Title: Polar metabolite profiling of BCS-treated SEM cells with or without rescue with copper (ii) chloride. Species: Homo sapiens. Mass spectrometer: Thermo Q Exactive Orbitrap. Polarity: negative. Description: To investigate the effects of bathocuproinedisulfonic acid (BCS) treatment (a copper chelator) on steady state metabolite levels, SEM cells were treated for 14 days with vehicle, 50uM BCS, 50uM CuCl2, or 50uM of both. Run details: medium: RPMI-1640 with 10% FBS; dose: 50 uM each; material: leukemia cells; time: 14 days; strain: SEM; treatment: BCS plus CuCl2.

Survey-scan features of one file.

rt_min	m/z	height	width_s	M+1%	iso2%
5.39	321.985	6.4e6	45	-	-
5.40	391.181	3.2e6	22	-	-
5.42	231.990	3.1e7	104	-	-
5.42	231.982	2.5e7	101	-	-
5.42	277.975	7.5e6	23	-	-
5.42	199.991	2.1e6	12	-	-
5.44	140.982	2.3e7	20	-	-
5.44	230.982	9.9e6	23	-	-
5.44	164.989	3.9e6	45	-	-
5.47	196.979	4.3e7	114	-	-
5.47	258.096	8.3e6	9	-	-
5.47	87.884	7.1e6	42	-	-
5.47	395.181	6.7e6	10	-	-
5.47	275.972	6.6e6	109	-	-
5.47	212.984	6.4e6	105	-	-
5.47	124.987	4.0e6	28	-	-
5.47	212.018	3.3e6	20	-	-
5.47	198.986	2.6e6	25	-	-
5.47	176.018	2.4e6	6	-	-
5.49	394.945	4.7e7	66	-	-
5.49	200.018	3.0e7	105	-	-
5.49	153.992	1.1e7	10	-	-
5.49	151.981	1.1e7	95	-	-
5.49	398.805	2.5e6	12	-	-
5.49	140.991	2.3e6	7	-	-
5.51	398.958	8.5e6	60	-	-
5.51	261.179	3.8e6	106	-	-
5.52	206.990	3.6e6	38	-	-
5.52	88.106	3.3e6	23	-	-
5.52	164.018	2.1e6	6	-	-
5.54	395.050	3.8e6	13	-	-
5.54	258.000	1.1e7	41	-	-
5.54	226.009	5.1e6	17	-	-
5.54	184.023	3.2e6	13	-	-
5.54	258.026	2.6e6	28	-	-
5.54	228.008	2.5e6	16	-	-
5.56	242.982	2.0e7	98	-	-
5.57	350.976	1.6e8	108	-	-
5.57	155.000	2.5e7	103	-	-
5.57	213.992	1.9e7	101	-	-
5.57	98.743	6.7e6	114	-	-
5.57	301.012	5.3e6	19	-	-
5.57	225.997	4.0e6	22	-	-
5.57	234.969	3.9e6	41	-	-
5.57	205.974	3.0e6	16	-	-
5.57	257.937	2.4e6	13	-	-
5.57	241.974	2.1e6	7	-	-
5.59	263.972	2.1e6	16	-	-
5.59	78.906	2.0e6	29	-	-
5.61	790.943	5.8e8	87	35	22
5.61	308.981	4.9e7	107	-	-
5.61	397.964	4.3e7	111	-	-
5.61	394.992	1.9e7	12	-	-
5.61	87.997	9.2e6	12	-	-
5.61	394.756	8.2e6	3	-	-
5.61	139.985	5.4e6	84	-	-
5.61	228.997	4.1e6	17	-	-
5.61	138.991	4.0e6	7	-	-
5.63	257.959	1.3e7	91	-	-
5.63	307.023	2.6e6	17	-	-
5.63	262.989	2.2e6	13	-	-
5.64	258.985	4.5e8	108	-	-
5.64	307.989	7.0e7	107	-	-
5.64	257.993	2.0e7	106	-	-
5.64	244.974	1.1e7	102	-	-
5.64	260.007	2.8e6	11	-	-
5.64	139.030	2.3e6	15	-	-
5.64	215.987	2.0e6	6	-	-
5.64	126.986	2.0e6	6	-	-
5.66	394.897	7.6e6	36	-	-
5.66	232.993	4.4e6	13	-	-
5.66	139.989	3.2e7	19	-	-
5.66	170.995	2.3e7	109	-	-
5.66	394.939	2.3e7	112	-	-
5.66	112.987	4.7e6	13	-	-
5.66	259.971	4.2e6	28	-	-
5.66	134.007	4.0e6	12	-	-
5.66	94.996	3.2e6	42	-	-
5.68	395.968	5.3e8	111	-	-
5.68	394.912	1.9e7	20	17	-
5.68	395.019	1.7e7	38	-	-
5.68	395.009	1.5e7	26	-	-
5.68	277.990	4.4e6	10	-	-
5.69	153.997	3.3e8	109	-	-
5.69	122.991	6.0e7	20	-	-
5.69	257.967	2.6e7	111	-	-
5.69	140.982	2.1e7	12	-	-
5.69	394.931	9.5e6	84	-	-
5.69	135.986	8.7e6	29	-	-
5.69	175.010	7.1e6	102	-	-
5.69	174.002	3.8e6	36	-	-
5.69	228.008	2.1e6	12	-	-
5.71	306.986	5.5e8	108	-	-
5.71	138.986	4.8e8	111	-	-
5.71	396.961	2.7e8	111	-	-
5.71	276.988	4.4e7	91	-	-
5.71	351.979	2.7e7	102	-	-
5.71	274.980	1.2e7	89	-	-
5.71	304.978	8.7e6	106	-	-
5.71	201.992	7.9e6	103	-	-
5.71	107.991	7.7e6	22	-	-
5.71	277.995	7.6e6	82	-	-
5.71	234.985	3.9e6	22	-	-
5.71	82.996	2.4e6	9	-	-
5.71	198.986	2.3e6	6	-	-
5.71	108.003	2.0e6	12	-	-
5.73	394.965	3.2e9	111	-	-
5.74	110.991	6.8e7	20	-	-
5.74	138.020	4.6e7	7	-	-
5.74	260.988	3.9e7	109	-	-
5.74	155.993	1.5e7	106	-	-
5.74	172.023	1.2e7	103	-	-
5.74	309.985	7.9e6	84	-	-
5.74	197.977	4.5e6	15	-	-
5.74	205.974	4.0e6	6	-	-
5.74	123.994	3.8e6	9	-	-
5.74	88.107	3.3e6	15	-	-
5.74	246.986	2.5e6	9	-	-
5.74	260.004	2.2e6	7	-	-
5.74	88.108	2.0e6	13	-	-
5.76	153.992	9.8e6	6	-	-
5.76	206.990	3.2e6	7	-	-
5.76	154.996	3.1e6	12	-	-
5.76	229.016	2.9e6	13	-	-
5.76	153.989	2.7e6	17	-	-
5.76	173.007	2.4e6	6	-	-
5.78	257.871	8.5e6	3	-	-
5.78	394.757	7.1e6	3	-	-
5.78	168.046	2.3e6	10	-	-
5.81	184.961	2.4e6	10	-	-
5.85	395.944	4.1e6	9	-	-
5.85	394.744	2.2e6	7	-	-
5.88	89.024	2.5e7	38	5	-
5.88	94.981	4.6e6	16	-	-
5.91	181.992	9.8e6	54	-	-
5.91	138.002	7.3e6	32	-	-
5.91	75.009	5.1e6	26	-	-
5.91	426.938	3.3e6	3	-	-
5.95	380.986	2.0e6	54	-	-
5.98	812.924	2.2e6	38	-	-
6.00	167.005	3.1e6	38	-	-
6.03	219.176	2.0e6	62	-	-
6.08	130.087	7.1e6	18	6	-
6.10	137.105	4.4e6	18	-	-
6.17	94.981	2.4e6	13	-	-
6.49	758.971	1.5e7	47	34	-
6.54	187.042	3.7e6	6	-	-
6.54	760.970	2.8e6	46	31	10
6.67	272.002	2.7e6	71	-	-
6.77	269.039	3.0e6	52	16	6
6.77	367.007	2.7e6	80	-	-
6.79	138.002	3.3e6	25	-	-
6.84	726.997	1.6e7	37	-	-
6.86	277.009	2.8e6	42	-	-
6.89	217.020	3.5e6	43	-	-
6.91	728.000	5.9e6	36	-	-
6.99	245.015	5.5e6	42	12	-
7.01	362.993	7.4e7	43	16	-
7.01	275.013	6.0e7	43	13	-
7.01	174.013	2.0e6	16	-	-
7.04	111.009	2.5e6	7	-	-
7.13	537.009	1.5e7	22	24	10
7.14	111.009	6.6e6	6	-	-
7.14	75.009	3.2e6	4	-	-
7.16	728.995	5.0e6	9	35	41
7.16	165.997	2.5e6	10	-	-
7.19	364.991	1.8e8	9	16	9
7.19	128.035	3.8e7	10	5	-
7.19	75.009	7.3e6	4	-	-
7.19	119.035	5.3e6	9	4	-
7.19	321.001	4.7e6	10	15	13
7.19	146.046	3.8e6	10	-	-
7.19	120.999	3.3e6	7	-	-
7.19	203.037	2.0e6	7	-	-
7.21	173.009	1.2e8	10	7	1
7.21	147.030	2.4e7	10	6	1
7.21	111.009	8.0e6	6	7	-
7.21	87.009	7.0e6	7	3	-
7.21	129.019	5.4e6	9	6	-
7.21	123.999	2.9e6	12	6	-
7.21	230.010	2.4e6	10	14	12
7.21	101.024	2.2e6	12	-	-
7.23	241.035	1.0e7	9	11	-
7.23	274.000	9.2e6	9	11	10
7.23	335.062	3.5e6	9	12	-
7.23	223.025	2.8e6	10	-	-
7.23	261.062	2.5e6	9	-	-
7.24	197.046	1.2e7	10	9	-
7.24	161.009	6.1e6	10	7	-
7.24	179.035	3.4e6	10	10	-
7.24	483.078	2.9e6	7	26	5
7.24	263.041	2.1e6	10	-	-
7.29	593.960	2.8e6	10	27	16
7.31	305.052	4.6e6	10	11	2
7.34	114.056	8.6e6	13	5	-
7.36	105.019	2.2e7	4	-	-
7.36	333.019	8.7e6	12	16	-
7.36	351.012	5.2e6	108	-	-
7.36	289.029	4.0e6	12	14	6
7.36	242.028	2.1e6	12	-	-
